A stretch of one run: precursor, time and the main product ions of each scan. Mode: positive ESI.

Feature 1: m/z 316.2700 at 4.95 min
m/z	height (%)
105.0316	25
105.0701	5
107.0444	4
149.0582	100
150.0619	11
177.0898	26
181.1533	10
215.0368	5
227.0632	4
233.2265	6
238.2556	4
242.1039	4
250.2499	6
251.2473	6
260.0942	4
261.1908	5
262.2492	10
280.2609	45
280.3123	5
281.2662	12
298.2720	52
299.2750	21

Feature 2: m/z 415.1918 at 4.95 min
m/z	height (%)
97.0628	10
104.0617	5
107.0459	5
107.0849	9
119.0843	100
120.0829	8
121.0918	5
133.0655	6
135.0779	16
145.0475	6
149.0301	6
161.1247	5
163.0737	6
220.1720	5
229.1380	5
250.0723	6
281.1385	6
282.1461	5
309.0926	5
326.0944	6
335.2239	5
341.1971	7

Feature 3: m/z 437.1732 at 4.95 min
m/z	height (%)
99.0829	81
105.0334	67
119.0830	67
127.0731	67
133.0999	58
203.1022	56
213.1517	67
215.0601	69
254.1064	56
275.1437	75
277.1491	69
288.1251	64
293.1005	75
303.1133	72
305.1281	67
339.2534	67
361.2707	58
365.2228	58
367.2660	75
399.1217	64
410.7717	61
435.2765	100

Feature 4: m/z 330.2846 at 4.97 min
m/z	height (%)
105.0321	9
136.0752	4
137.1278	5
149.0582	100
150.0608	7
155.1021	4
211.2014	5
262.2627	4
264.2688	11
277.2173	3
277.2541	3
294.2765	55
295.2814	19
296.2821	4
311.2192	4
312.2838	9

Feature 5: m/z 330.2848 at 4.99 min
m/z	height (%)
97.1020	5
105.0314	20
123.0798	4
125.0796	4
145.1026	4
149.0582	100
150.0599	10
158.1556	4
171.1068	4
175.9887	4
236.0909	4
237.1429	4
247.1007	4
248.1613	5
264.2656	8
267.2242	4
294.2773	18
295.1890	4
295.2768	9
300.1714	4
301.1642	4
312.2855	7

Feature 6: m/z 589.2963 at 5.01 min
m/z	height (%)
139.0769	11
153.0892	16
171.0994	18
213.1082	26
214.1114	12
227.1257	74
228.1254	18
337.1011	12
365.1362	14
383.2029	49
384.2112	11
397.2213	66
401.2143	100
402.2180	32
415.2330	88
535.2900	13
536.2938	13
553.2989	75
554.3040	26
571.3099	62
572.3121	38
589.2993	14

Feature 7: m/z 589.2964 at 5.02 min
m/z	height (%)
107.0832	12
125.0981	13
143.1051	21
157.0815	12
213.1111	54
227.1269	71
321.1161	10
365.1303	11
365.1901	11
383.2096	34
384.2013	11
397.2210	33
398.2216	21
399.2410	11
401.2160	100
402.2213	19
415.2292	32
416.2331	23
535.2882	18
553.2953	66
571.3069	61
572.3160	18

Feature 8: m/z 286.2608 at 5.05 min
m/z	height (%)
107.0809	6
111.0799	7
114.0541	6
125.1286	7
156.9926	6
163.1145	7
175.1495	6
193.0827	6
197.0563	6
219.2173	7
222.1353	7
230.1415	6
238.2529	13
239.2594	11
240.2305	7
264.1457	7
267.1582	6
268.2610	100
269.2637	21
280.1195	9
284.1468	6
284.2876	7

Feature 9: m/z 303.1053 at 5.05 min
m/z	height (%)
110.9773	50
111.1156	57
113.0584	50
116.9987	45
132.0789	45
137.0231	55
171.1225	52
188.1148	55
246.1579	48
249.1834	62
251.1161	62
257.1932	48
265.2163	50
267.0618	48
267.2015	55
269.2039	50
274.1324	57
284.9953	64
286.2789	62
296.1412	48
297.1548	57
301.1314	100

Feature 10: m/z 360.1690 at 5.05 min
m/z	height (%)
105.0008	3
105.0323	29
163.0735	100
164.0772	12
321.1039	5
322.2893	3

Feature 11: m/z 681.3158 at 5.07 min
m/z	height (%)
135.0381	4
137.1301	4
220.0481	5
220.1720	5
233.1451	4
261.0880	5
301.0872	4
302.1725	4
337.1021	54
337.2277	8
338.0679	4
338.1072	15
339.1024	4
352.1924	4
365.1330	100
365.9907	4
366.1356	22
367.1354	12
416.2254	5
517.2774	5
643.4186	4
678.2305	4

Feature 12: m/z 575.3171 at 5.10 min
m/z	height (%)
107.0840	10
125.0949	20
171.1036	8
189.1088	8
190.1160	10
227.1254	68
245.1365	30
337.1032	24
365.1341	19
369.2255	55
370.2301	10
387.2347	100
388.2376	19
397.2220	16
399.2424	9
415.2317	52
416.2363	11
455.2582	9
539.3187	51
540.3208	9
557.3285	49
558.3353	27

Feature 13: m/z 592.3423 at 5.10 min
m/z	height (%)
125.0921	22
133.0998	24
171.1029	15
211.1276	12
227.1258	45
228.1298	21
245.1354	26
246.1361	18
369.2241	47
387.2342	94
388.2400	39
397.2137	13
399.2392	19
415.2335	71
416.2312	39
537.3458	16
539.3161	75
555.3453	20
557.3301	100
558.3318	39
575.3428	58
576.3453	17

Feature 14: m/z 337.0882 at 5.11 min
m/z	height (%)
121.1180	22
125.1018	22
129.0439	28
141.1165	26
167.1098	23
175.1167	26
193.1157	23
209.0556	31
227.1231	39
253.1944	21
255.1120	26
275.1140	24
295.0403	26
296.1170	33
299.1250	23
301.8753	22
319.2162	22
322.3176	21
335.2189	100

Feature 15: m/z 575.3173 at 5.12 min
m/z	height (%)
107.0839	14
213.1126	13
227.1280	34
233.0766	17
245.1356	33
261.1098	22
337.1026	66
338.1034	24
365.1356	45
369.2263	47
370.2234	25
387.2358	100
388.2380	27
397.2231	20
399.2369	29
415.2303	46
537.3436	17
539.3216	40
540.3222	25
557.3317	56
558.3336	32
575.3210	13

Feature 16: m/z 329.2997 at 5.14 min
m/z	height (%)
105.0326	29
149.0575	100
155.1077	7
157.1023	8
165.1292	8
167.1074	7
168.1421	7
175.0170	8
181.0518	8
197.0200	8
197.1596	7
199.0596	8
219.0880	7
232.0880	9
268.2603	70
269.2635	10
275.2000	9
277.2122	19
281.2187	7
295.2293	9
311.1936	7
327.0770	7

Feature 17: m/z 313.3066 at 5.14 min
m/z	height (%)
105.0317	26
105.0659	9
121.0372	8
121.1006	7
141.0836	7
147.1166	8
149.0582	100
150.0625	7
151.0344	7
163.1526	9
168.1009	8
177.0910	27
222.1264	8
249.2149	7
255.1757	7
255.2742	7
268.2640	55
269.2688	12
272.1150	7
275.2033	7
290.1504	7
294.2760	11

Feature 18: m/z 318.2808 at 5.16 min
m/z	height (%)
93.0659	7
105.0297	9
106.0373	7
106.0864	6
108.0479	7
123.0445	8
125.0618	8
135.0774	6
149.0599	10
150.0591	12
177.0873	33
178.0881	11
182.1554	7
193.0384	7
198.2160	6
236.0878	7
247.0881	7
250.9974	6
270.1113	6
282.2773	11
300.2873	22
316.3189	100

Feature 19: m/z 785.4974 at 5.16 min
m/z	height (%)
268.2615	100
269.2646	13
270.2665	3
371.3251	61
372.3270	15

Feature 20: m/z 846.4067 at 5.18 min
m/z	height (%)
107.0834	7
119.0844	37
120.0878	4
129.0531	5
135.0789	15
281.1358	6
415.2097	100
416.2135	25
417.2160	5
432.2360	29
433.2385	8
437.1919	34

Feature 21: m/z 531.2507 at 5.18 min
m/z	height (%)
99.0394	7
103.0522	6
117.0697	7
119.0839	100
120.0878	15
133.0630	31
134.0628	6
157.0986	10
178.0892	6
179.0616	7
208.1226	6
217.1225	9
235.1452	11
263.1253	27
267.0748	6
307.1113	6
310.2346	8
358.1902	7
366.1621	7
397.2022	15
411.1707	6
419.2042	6

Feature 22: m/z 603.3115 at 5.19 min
m/z	height (%)
97.0999	7
107.0854	7
125.0946	18
135.0784	5
153.0880	5
171.0996	7
227.1253	47
228.1275	8
288.2429	4
365.1350	9
366.1339	5
397.2194	43
398.2263	12
415.2311	100
416.2336	25
549.3058	5
567.3151	41
568.3178	13
569.3235	5
585.3265	42
586.3286	15
587.3350	7

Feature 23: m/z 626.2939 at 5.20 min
m/z	height (%)
127.1090	16
171.0991	22
183.0771	15
187.0338	16
187.0719	14
195.0992	14
203.1789	15
213.0677	15
213.1257	15
236.1399	15
257.1390	23
259.1482	16
302.1382	14
313.2451	14
316.2821	16
337.1046	100
338.1057	21
400.2389	16
430.2586	15
450.6736	15
458.2773	15
560.6981	16

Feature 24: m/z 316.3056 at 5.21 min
m/z	height (%)
105.0321	59
106.0833	7
123.0446	4
139.0858	6
139.1116	4
149.0583	100
150.0608	14
161.0995	4
165.1635	4
169.0637	4
177.0877	13
178.0900	4
185.1192	5
197.0060	4
203.1789	4
263.0772	5
263.1998	5
279.2046	4
281.1353	4
286.3193	5
299.2972	4
300.2990	4

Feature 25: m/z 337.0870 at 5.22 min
m/z	height (%)
95.0830	12
135.1076	11
139.0319	12
143.0837	10
171.0445	10
198.1826	11
199.1269	10
205.1190	13
208.0996	10
209.1104	12
214.1806	17
223.1974	12
239.2418	11
257.2517	12
263.0740	10
267.1625	10
276.0449	12
295.1704	14
311.2462	12
321.3228	10
335.1785	11
335.2148	100

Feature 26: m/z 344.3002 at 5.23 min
m/z	height (%)
105.0325	18
163.0738	56
164.0774	7
225.2210	6
278.2821	16
279.2859	3
291.2661	7
306.2781	3
308.2924	100
309.2961	24
310.3018	4
326.3034	17
327.3019	4

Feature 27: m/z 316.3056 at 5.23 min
m/z	height (%)
93.0661	9
99.0830	9
105.0326	63
106.0835	16
119.0875	9
125.1331	9
137.0535	9
145.1028	17
149.0603	100
150.0602	24
158.9870	9
163.0720	21
177.0890	29
187.1183	10
215.1799	9
221.1084	9
237.0544	11
279.2248	15
281.2065	21
283.2162	17
311.0710	9
314.3125	18

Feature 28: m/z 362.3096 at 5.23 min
m/z	height (%)
105.0322	33
106.0354	5
125.1309	3
163.0735	100
164.0769	13
165.0840	6
239.1159	3
244.0850	3
319.6894	3
342.2961	13
343.2982	4
344.3146	14
345.3119	4
360.3065	4
360.3519	5

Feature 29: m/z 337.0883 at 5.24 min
m/z	height (%)
95.0850	11
105.0295	9
112.0460	12
139.1117	12
141.0695	10
151.0931	8
163.1121	11
199.0486	9
211.0961	11
225.0787	9
229.0993	9
237.1126	9
247.1479	9
256.1391	11
261.2490	9
267.1010	10
275.1672	8
290.2149	8
301.2129	9
319.2794	9
331.2229	9
335.2171	100

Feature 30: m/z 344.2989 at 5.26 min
m/z	height (%)
105.0313	26
106.0386	7
107.0376	4
120.9671	4
135.1306	3
155.0878	4
163.0734	100
164.0767	11
200.0987	3
226.0821	4
230.0781	4
231.1378	4
278.2823	4
291.2213	3
291.2790	3
302.0274	3
308.2908	11
309.2134	5
309.2950	5
327.0779	8
342.3842	3

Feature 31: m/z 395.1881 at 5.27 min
m/z	height (%)
105.0316	22
106.0341	5
123.0389	3
177.0895	100
178.0933	7
183.1022	4
201.1102	6
273.1684	14
377.1980	8
378.1914	6

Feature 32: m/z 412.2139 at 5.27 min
m/z	height (%)
101.0597	3
105.0316	22
111.0415	5
119.0847	14
135.0808	3
158.1055	3
177.0887	100
177.1166	3
178.0927	18
179.1028	4
201.1113	14
203.1758	3
237.1397	3
255.1627	4
273.1667	24
375.2413	3
377.1945	12
378.2010	4

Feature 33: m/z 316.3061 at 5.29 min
m/z	height (%)
89.0725	7
105.0324	56
106.0860	41
107.0891	9
123.1129	7
128.1151	7
130.9958	7
149.0580	100
150.0624	19
151.0612	8
151.1443	8
159.0971	9
167.9153	7
177.0895	60
230.0649	8
247.0133	7
255.2286	78
256.2324	13
275.1142	7
298.2731	8
298.3119	12
300.1715	7

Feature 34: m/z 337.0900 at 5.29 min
m/z	height (%)
107.0850	10
149.0156	8
153.1257	8
156.0872	9
171.0965	8
189.1278	8
204.1123	8
209.0356	8
222.0967	8
263.1901	11
278.2359	9
283.1322	9
285.2773	8
289.2839	9
291.1977	8
293.2062	9
297.1891	9
303.1595	8
305.1799	9
311.0707	14
319.2875	8
335.2169	100

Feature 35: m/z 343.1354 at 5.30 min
m/z	height (%)
99.0414	5
105.0329	47
106.0370	9
107.0465	4
108.0727	6
125.0574	5
141.1142	5
163.0459	5
163.0738	100
164.0776	11
195.0991	5
205.1247	5
216.0906	5
221.0668	4
226.8657	5
257.1039	6
260.0964	4
276.0878	5
293.2470	5
305.2459	5
308.2335	7
337.2534	5

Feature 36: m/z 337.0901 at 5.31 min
m/z	height (%)
97.0981	11
115.9794	10
119.0852	11
128.1039	10
129.9851	10
135.0405	14
141.0930	13
144.9781	10
171.0522	10
203.1051	11
221.1496	10
250.1100	12
262.2168	12
265.1191	11
283.1957	9
290.1163	11
290.1671	11
291.1467	10
292.1823	10
303.1964	10
305.1104	9
335.2181	100

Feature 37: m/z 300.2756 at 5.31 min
m/z	height (%)
105.0324	5
106.0874	4
143.1098	3
163.1449	3
167.0661	3
169.0688	4
177.0911	8
190.9393	3
211.2056	3
229.0810	4
229.1562	4
237.0541	4
239.1956	4
239.2290	4
244.9583	4
247.2382	3
252.2674	26
257.0656	4
257.2437	10
264.2669	6
282.2777	100
283.2798	19

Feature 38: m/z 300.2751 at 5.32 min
m/z	height (%)
177.0888	10
252.2661	12
253.2701	8
257.2449	6
258.2451	5
264.2693	9
265.2695	4
281.2050	4
282.2771	100
283.2793	24
284.2836	6

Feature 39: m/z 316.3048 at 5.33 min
m/z	height (%)
105.0315	40
106.0331	9
106.0841	9
109.1023	12
131.0002	9
149.0579	100
150.0640	23
153.0886	10
177.0894	57
178.0943	9
190.0858	10
244.2492	9
255.2336	17
257.0590	10
262.0653	10
262.1555	13
263.2434	10
281.2069	11
298.3054	10
303.1789	10
314.1558	10
314.3140	11

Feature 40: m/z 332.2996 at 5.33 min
m/z	height (%)
105.0324	24
106.0330	5
115.0775	3
118.9680	4
129.0528	3
147.0031	4
149.0580	100
150.0612	8
151.0646	3
159.0518	3
165.1417	3
179.1066	4
209.1907	4
223.1110	4
229.0688	3
233.9815	3
262.1361	3
278.2191	5
279.2283	3
289.1112	3
314.2999	5
315.3033	4

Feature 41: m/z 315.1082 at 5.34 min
m/z	height (%)
105.0319	22
106.0345	4
149.0579	100
150.0605	9
161.1309	3
163.0729	5
177.0890	24
313.1601	3

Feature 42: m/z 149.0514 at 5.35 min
m/z	height (%)
104.9844	7
105.0325	100
106.0336	12
110.9751	4
122.0431	4
128.9467	4
130.0032	5
130.9616	4
147.1092	4

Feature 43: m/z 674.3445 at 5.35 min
m/z	height (%)
105.0315	33
121.1005	7
149.0575	68
150.0616	9
163.0724	100
164.0778	13
227.1252	16
315.1200	22
317.1663	9
337.1021	32
343.1513	62
344.1578	15
351.2141	6
362.3206	13
365.1339	62
415.2180	12
448.2790	7
455.0436	7
469.2410	7
505.2388	6
639.3370	8
639.3729	10

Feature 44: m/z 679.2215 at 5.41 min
m/z	height (%)
337.1029	46
338.1048	13
339.1064	3
365.1336	100
366.1362	18
367.1394	5

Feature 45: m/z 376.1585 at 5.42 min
m/z	height (%)
105.0324	27
149.0583	100
150.0611	13
337.1045	3

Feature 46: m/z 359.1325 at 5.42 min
m/z	height (%)
105.0325	62
149.0584	64
150.0620	7
163.0737	100
164.0767	8
165.0788	3
227.1261	4

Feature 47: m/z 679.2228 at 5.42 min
m/z	height (%)
105.0334	3
124.9906	3
149.0610	3
236.1519	3
253.1501	3
282.2629	4
337.1018	62
338.1049	18
339.1084	3
365.1348	100
365.2294	3
366.1376	45
367.1378	6
381.0987	3
501.2605	4
639.4255	3
677.3608	4

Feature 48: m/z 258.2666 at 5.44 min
m/z	height (%)
91.0535	27
97.1010	23
99.0789	25
105.0308	25
107.0808	25
109.0961	21
113.0583	25
117.0868	29
123.1085	24
130.8934	24
133.9729	21
135.1167	29
157.9931	25
163.0746	60
169.0998	21
171.1016	33
189.1086	27
197.0785	24
201.1660	27
221.1170	23
232.1333	26
240.2627	100

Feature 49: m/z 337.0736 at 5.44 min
m/z	height (%)
95.0849	59
101.9591	45
109.1023	41
111.1197	59
112.1195	47
113.0604	47
151.0636	45
161.1323	47
165.1648	41
217.0180	45
221.1152	47
230.0992	43
236.2498	43
246.2255	90
250.0880	49
264.2341	69
272.1017	43
275.1075	43
281.2464	100
310.1351	53
314.0724	43
335.2116	92

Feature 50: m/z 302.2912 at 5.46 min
m/z	height (%)
109.1000	8
113.0582	10
115.8466	7
117.9316	7
123.1173	8
133.1021	7
137.0952	7
146.1005	7
151.1466	9
163.0750	8
167.0995	7
177.0399	7
187.0935	8
231.0470	7
254.2831	11
266.2786	15
267.2630	9
267.2850	8
284.2927	100
285.2968	26
286.2888	10
297.0860	7

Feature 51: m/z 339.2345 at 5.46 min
m/z	height (%)
105.0322	4
337.1024	100

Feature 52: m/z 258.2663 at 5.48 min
m/z	height (%)
117.0910	47
123.1194	36
135.1166	36
136.1168	38
137.0928	55
139.1044	36
163.0719	100
164.0795	74
189.1659	38
197.0030	42
209.0986	45
223.0931	36
225.1408	36
228.0288	38
237.1122	42
240.2682	91
241.2692	42
242.1408	45
256.2658	40

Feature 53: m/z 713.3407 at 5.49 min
m/z	height (%)
101.0576	82
111.0443	76
131.0868	52
138.0980	50
183.1227	56
235.1783	54
243.1351	52
254.0874	56
274.1694	82
296.2232	50
303.1963	54
385.2005	52
417.2319	50
418.0283	54
441.2071	100
495.2443	98
506.6163	50
518.3904	54
557.8108	56
581.3824	56
632.7617	52
709.4213	76

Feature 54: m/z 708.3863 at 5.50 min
m/z	height (%)
94.0698	8
101.0573	17
111.0441	18
129.0521	17
201.1091	33
237.1582	9
267.0974	10
273.1684	19
365.1340	100
366.1371	20
401.2157	26
492.2080	9
561.7668	8
601.3189	24
611.4150	8
621.3361	9
673.3700	29
674.3804	20
691.3925	18
692.3986	13
706.4254	12
706.4677	10

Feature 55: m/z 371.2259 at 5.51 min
m/z	height (%)
105.0701	38
109.1032	36
110.9710	34
111.0778	33
125.0941	71
127.1106	97
133.9844	34
135.1191	36
143.1035	31
152.9117	33
165.1265	33
171.0970	100
189.1082	49
189.1305	40
216.0642	33
227.1271	96
233.0520	34
257.0974	34
342.6823	36
347.1611	33
351.6989	34
354.2238	34

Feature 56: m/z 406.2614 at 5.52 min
m/z	height (%)
135.1191	7
171.1016	11
187.0936	7
201.1476	27
227.1271	46
228.1304	10
233.0824	8
245.1358	35
246.1392	13
251.0416	8
285.1027	7
291.1297	7
309.1964	7
315.2715	7
319.1418	7
320.1655	7
365.0405	8
365.1293	15
367.3194	8
371.2394	100
372.2433	41
402.1342	7

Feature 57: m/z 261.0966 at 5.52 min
m/z	height (%)
109.0650	19
113.0575	27
121.1005	19
123.1129	24
125.0929	19
127.1119	25
134.9874	19
137.0882	20
159.0745	23
189.1223	20
202.1090	21
203.1847	22
215.0630	19
225.1440	23
227.1646	25
228.1731	24
233.0885	20
259.1082	19
259.2783	100

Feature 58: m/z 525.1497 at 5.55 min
m/z	height (%)
113.0563	52
121.1006	48
127.1083	50
133.1092	50
139.0718	48
143.0790	52
163.0663	61
207.0942	50
221.0551	55
245.1421	50
275.1703	50
305.2217	59
365.1384	80
391.3043	61
406.2434	50
411.2155	52
428.2486	55
463.2235	55
469.2938	50
473.3651	61
518.5811	52
523.3167	100

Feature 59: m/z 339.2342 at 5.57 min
m/z	height (%)
105.0315	4
121.0984	4
139.0061	3
163.0727	8
171.0237	3
172.0966	4
185.1138	4
195.0992	3
219.1202	3
249.1803	3
264.9185	3
278.1929	3
297.0932	3
303.1896	3
305.2008	3
306.1115	3
307.1873	3
337.0016	5
337.1031	100
337.2402	8

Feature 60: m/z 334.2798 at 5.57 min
m/z	height (%)
97.0991	3
105.0325	23
106.0367	6
109.0650	3
131.0277	3
133.0885	4
149.0584	100
150.0613	19
151.0604	4
167.0662	4
167.1433	3
173.1205	3
193.1684	3
196.8721	4
225.0994	3
245.2220	6
253.2504	4
263.2328	8
281.2458	8
282.1696	4
299.0634	3
299.2575	8

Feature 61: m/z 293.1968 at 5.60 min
m/z	height (%)
95.0492	44
105.0314	25
121.0632	26
127.1102	26
137.0945	26
147.1158	35
151.1100	100
152.1157	30
163.1086	35
167.1048	29
177.1280	32
179.1041	31
184.1008	26
187.1062	24
191.1410	31
213.1112	25
223.1299	35
247.2016	35
251.1267	40
275.2003	54
277.2150	31
291.1894	34

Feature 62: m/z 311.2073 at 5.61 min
m/z	height (%)
98.9840	10
105.0334	10
105.0681	16
109.1003	17
121.0656	10
125.0930	8
129.0553	8
156.1121	11
157.1222	9
157.9882	9
165.1394	11
193.1629	10
245.0642	8
246.0674	8
263.2094	10
275.2032	13
276.2038	8
293.2102	100
294.2115	25
295.2271	12
296.2950	15
309.1277	27

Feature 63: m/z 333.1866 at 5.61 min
m/z	height (%)
105.0315	21
149.0582	100
150.0616	19
151.0635	3
151.0930	5
158.9868	3
207.1342	3
217.0796	5
271.2040	3
281.1820	3

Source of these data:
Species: Homo sapiens
Instrument: maXis
Material: skin swab
Data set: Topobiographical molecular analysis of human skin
